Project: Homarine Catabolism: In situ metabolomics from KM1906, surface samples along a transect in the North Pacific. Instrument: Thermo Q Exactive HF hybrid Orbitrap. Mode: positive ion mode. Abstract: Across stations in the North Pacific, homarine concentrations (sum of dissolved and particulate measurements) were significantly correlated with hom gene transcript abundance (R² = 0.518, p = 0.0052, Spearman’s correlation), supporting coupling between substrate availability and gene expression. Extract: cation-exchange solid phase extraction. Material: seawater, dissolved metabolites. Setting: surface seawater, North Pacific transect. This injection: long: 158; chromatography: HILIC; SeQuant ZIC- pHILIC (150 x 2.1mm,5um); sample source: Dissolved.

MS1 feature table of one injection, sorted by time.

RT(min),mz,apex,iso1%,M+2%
15.19,111.117,1.5e4,-,-
15.22,93.070,1.5e4,-,-
15.24,238.035,3.2e4,-,-
15.25,166.065,1.8e4,-,-
15.28,202.144,1.7e4,-,-
15.28,73.077,1.6e4,-,-
15.31,100.040,1.8e4,-,-
15.33,106.972,2.0e4,-,-
15.38,124.041,1.6e4,-,-
15.41,484.871,1.7e4,-,-
15.41,149.117,1.7e4,-,-
15.45,476.891,2.1e4,-,-
15.45,340.268,1.9e4,-,-
15.45,97.085,1.6e4,-,-
15.45,506.853,1.6e4,-,-
15.45,379.902,1.5e4,-,-
15.50,216.160,1.7e4,-,-
15.50,180.102,1.5e4,-,-
15.53,73.065,2.0e4,-,-
15.56,101.035,1.7e4,-,-
15.58,470.938,1.8e4,-,-
15.60,475.893,2.9e4,-,-
15.60,656.845,1.9e4,-,-
15.61,522.872,3.2e4,-,-
15.61,172.097,1.6e4,-,-
15.66,111.117,1.7e4,-,-
15.66,351.938,1.5e4,-,-
15.67,474.894,8.7e4,-,-
15.69,322.910,9.3e4,-,-
15.69,435.951,2.4e4,-,-
15.69,362.929,2.4e4,-,-
15.71,398.913,3.1e4,-,-
15.71,182.165,1.9e4,-,-
15.71,212.212,1.8e4,-,-
15.74,77.039,3.4e4,-,-
15.74,333.056,1.7e4,-,-
15.74,356.280,1.6e4,-,-
15.75,96.056,4.5e4,-,-
15.75,137.057,2.5e4,-,-
15.75,106.066,1.9e4,-,-
15.75,178.123,1.7e4,-,-
15.75,334.090,1.6e4,-,-
15.75,452.881,1.5e4,-,-
15.75,120.072,1.5e4,-,-
15.75,108.045,1.5e4,-,-
15.77,188.128,2.4e4,-,-
15.77,73.040,2.3e4,-,-
15.77,86.097,2.2e4,-,-
15.77,107.061,2.1e4,-,-
15.77,416.373,2.0e4,-,-
15.77,179.064,1.5e4,-,-
15.78,140.107,1.7e4,-,-
15.78,122.060,1.6e4,-,-
15.78,209.154,1.5e4,-,-
15.81,382.877,6.4e4,-,-
15.81,552.871,2.8e4,-,-
15.81,102.067,1.8e4,-,-
15.81,423.869,1.7e4,-,-
15.83,279.903,1.8e4,-,-
15.85,165.068,1.8e4,-,-
15.85,101.079,1.5e4,-,-
15.86,195.122,1.7e4,-,-
15.86,214.180,1.6e4,-,-
15.88,582.839,2.7e4,-,-
15.89,478.866,5.5e4,-,-
15.89,596.879,2.2e4,-,-
15.89,249.185,1.6e4,-,-
15.91,390.964,3.5e4,-,-
15.91,70.041,1.8e4,-,-
15.91,152.128,1.8e4,-,-
15.92,456.883,2.9e4,-,-
15.92,144.081,1.6e4,-,-
15.94,482.837,2.4e4,-,-
15.94,63.064,1.7e4,-,-
15.94,174.113,1.6e4,-,-
15.97,189.113,2.0e4,-,-
15.99,469.938,5.8e4,-,-
15.99,397.916,4.6e4,-,-
15.99,384.403,2.0e4,-,-
15.99,109.065,1.6e4,-,-
16.00,504.862,2.4e4,-,-
16.00,444.895,2.1e4,-,-
16.00,266.915,1.7e4,-,-
16.02,402.885,3.9e4,-,-
16.02,214.906,1.6e4,-,-
16.03,124.041,2.0e4,-,-
16.03,471.936,1.5e4,-,-
16.05,477.869,1.6e4,-,-
16.05,480.861,1.6e4,-,-
16.06,184.889,3.7e4,-,-
16.06,457.880,3.5e4,-,-
16.06,393.958,2.0e4,-,-
16.08,162.907,3.5e4,-,-
16.08,133.097,2.7e4,-,-
16.08,502.882,2.7e4,-,-
16.08,500.890,2.4e4,-,-
16.10,495.935,1.6e4,-,-
16.11,77.039,3.8e4,-,-
16.11,392.960,3.4e4,-,-
16.11,440.906,2.5e4,-,-
